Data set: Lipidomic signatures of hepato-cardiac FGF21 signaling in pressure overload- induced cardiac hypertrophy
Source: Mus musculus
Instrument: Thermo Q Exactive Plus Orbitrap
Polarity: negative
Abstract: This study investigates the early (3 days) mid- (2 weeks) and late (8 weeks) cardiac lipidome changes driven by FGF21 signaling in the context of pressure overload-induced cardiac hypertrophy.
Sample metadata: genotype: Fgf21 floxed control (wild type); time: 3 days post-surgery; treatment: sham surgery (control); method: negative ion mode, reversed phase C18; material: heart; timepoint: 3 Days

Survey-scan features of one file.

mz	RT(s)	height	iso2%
864.5326	323	2.4e5	-
333.0186	323	1.1e5	-
335.0140	323	9.3e4	-
595.0224	323	7.8e4	-
643.0407	323	7.7e4	-
641.0444	323	7.7e4	-
389.0061	323	7.6e4	-
449.0237	323	7.4e4	-
559.0411	323	6.6e4	-
928.5116	323	1.2e5	-
529.0308	323	1.2e5	-
368.9996	323	1.0e5	-
164.8942	323	9.5e4	-
413.0059	323	9.3e4	-
539.0348	323	8.8e4	-
693.4716	323	7.7e4	-
521.0439	323	7.0e4	-
613.0310	323	6.2e4	-
451.0391	324	1.2e5	-
293.1762	324	1.1e5	-
212.9971	324	1.0e5	-
815.5235	324	1.0e5	-
569.0242	324	9.1e4	-
161.8928	324	8.8e4	-
513.0358	324	8.4e4	-
661.0317	324	8.3e4	-
461.0435	324	6.6e4	-
715.0410	324	6.6e4	-
669.0385	324	6.4e4	-
701.0252	324	6.3e4	-
790.5035	325	2.2e5	-
351.0090	325	1.5e5	-
537.0180	325	9.5e4	-
555.0465	325	7.7e4	-
182.9864	325	7.7e4	-
286.9962	325	6.6e4	-
637.0501	325	6.5e4	-
909.4223	325	2.6e5	-
355.0203	325	2.1e5	-
860.4191	325	1.6e5	-
891.5503	325	1.2e5	-
271.0011	325	1.0e5	-
207.0042	325	9.4e4	-
990.5439	325	9.4e4	-
227.0125	325	7.3e4	-
260.9992	325	7.3e4	-
269.0055	325	7.3e4	-
559.0215	325	7.1e4	-
387.0268	326	1.2e5	-
202.9929	326	1.2e5	-
519.0269	326	9.7e4	-
908.4233	326	9.2e4	-
551.0333	326	8.6e4	-
515.0517	326	8.0e4	-
615.0462	326	7.9e4	-
397.0310	326	7.7e4	-
567.0283	326	7.7e4	-
639.0658	326	7.6e4	-
475.0220	326	7.4e4	-
667.0599	326	6.9e4	-
271.0211	326	6.9e4	-
296.9971	326	6.7e4	-
533.0056	326	6.5e4	-
263.0150	326	6.3e4	-
356.9996	327	1.2e5	-
791.5072	327	1.2e5	-
265.0107	327	1.1e5	-
465.0180	327	1.1e5	-
212.9971	327	1.0e5	-
274.9960	327	9.0e4	-
597.0555	327	8.1e4	-
403.0215	327	8.1e4	-
159.0650	327	7.3e4	-
381.0197	327	7.2e4	-
236.9789	327	7.2e4	-
587.0529	327	6.9e4	-
255.0061	327	6.6e4	-
581.0438	327	6.3e4	-
461.0068	327	6.2e4	-
337.0298	327	1.3e5	-
806.5355	327	1.3e5	-
230.9879	327	9.8e4	-
332.9985	327	8.8e4	-
523.0402	327	8.2e4	-
653.0446	327	6.1e4	-
910.4243	328	1.4e5	-
369.0361	328	1.1e5	-
455.0143	328	9.4e4	-
421.0123	328	9.4e4	-
819.5187	328	7.3e4	-
459.0277	328	7.1e4	-
463.0394	328	6.5e4	-
757.0499	328	6.4e4	-
617.0254	328	6.3e4	-
493.0495	328	6.2e4	-
479.0150	328	6.2e4	-
234.9995	328	1.2e5	-
401.0060	328	9.6e4	-
417.0172	328	9.3e4	-
483.0455	328	8.5e4	-
607.0224	328	6.8e4	-
415.0017	328	6.8e4	-
471.0090	328	6.7e4	-
481.0299	328	6.6e4	-
685.0509	328	6.3e4	-
909.5510	329	2.2e5	-
340.8599	329	1.3e5	-
246.9998	329	1.3e5	-
371.0151	329	1.0e5	-
301.0119	329	9.4e4	-
195.0065	329	9.3e4	-
315.0078	329	9.0e4	-
593.0435	329	8.9e4	-
707.0534	329	7.0e4	-
280.9857	329	6.8e4	-
679.0586	329	6.6e4	-
767.0541	329	6.6e4	-
313.0122	329	6.2e4	-
419.0328	330	1.1e5	-
401.0425	330	7.2e4	-
449.0066	330	6.5e4	-
323.0138	330	1.6e5	-
431.0328	330	6.4e4	-
341.8578	331	2.9e5	-
383.0155	331	1.1e5	-
807.5388	331	6.9e4	-
351.0455	331	6.3e4	-
214.9930	332	1.2e5	-
245.0041	332	9.7e4	-
543.0466	332	9.3e4	-
375.0091	332	6.8e4	-
719.4877	333	1.6e5	-
222.8838	333	1.1e5	-
212.9971	333	9.3e4	-
611.0341	333	9.2e4	-
619.0215	333	7.0e4	-
244.9851	333	6.8e4	-
343.8533	333	1.3e5	-
314.8609	333	9.1e4	-
385.0113	333	7.3e4	-
164.8942	333	6.3e4	-
287.9038	333	6.2e4	-
788.5254	334	1.5e5	-
198.8635	334	9.6e4	-
511.0399	334	9.1e4	-
277.0107	334	7.5e4	-
202.8563	334	7.2e4	-
353.0047	335	9.4e4	-
245.0039	335	8.7e4	-
332.8272	335	8.5e4	-
266.9899	335	6.7e4	-
201.8581	336	2.5e5	-
765.5769	336	1.6e5	-
789.5285	336	1.0e5	-
212.9971	336	9.3e4	-
259.9010	336	8.9e4	-
199.8502	336	7.9e4	-
301.9558	336	7.6e4	-
285.0168	336	7.0e4	-
317.0042	336	6.2e4	-
878.5930	337	9.5e4	-
479.0338	337	9.4e4	-
864.5770	337	7.9e4	-
427.0213	337	6.8e4	-
895.5354	337	2.1e5	-
180.9883	337	1.2e5	-
862.5437	337	6.7e4	-
215.8452	338	1.7e5	-
245.0041	338	9.7e4	-
985.4757	338	9.7e4	-
597.0188	338	7.6e4	-
830.5351	338	7.4e4	-
833.5534	339	8.3e4	-
358.9957	339	7.6e4	-
256.9854	339	6.3e4	-
385.0312	339	7.4e4	-
435.0078	339	6.9e4	-
220.8867	340	1.3e5	-
950.5921	340	8.5e4	-
517.0311	340	6.7e4	-
832.5507	341	1.6e5	-
469.0296	341	1.3e5	-
925.4085	341	1.2e5	-
924.5774	341	1.1e5	-
1084.3661	341	8.8e4	-
433.0484	341	8.4e4	-
639.0289	341	6.7e4	-
937.4426	341	2.1e5	-
791.5069	341	1.1e5	-
926.5931	341	1.0e5	-
535.0220	341	6.6e4	-
180.9907	341	6.5e4	-
467.0144	341	6.4e4	-
207.1382	341	6.2e4	-
921.4422	342	1.8e5	-
227.0129	342	6.9e4	-
299.0138	342	6.2e4	-
258.9007	343	2.3e5	-
216.9923	343	8.5e4	-
523.0224	343	6.7e4	-
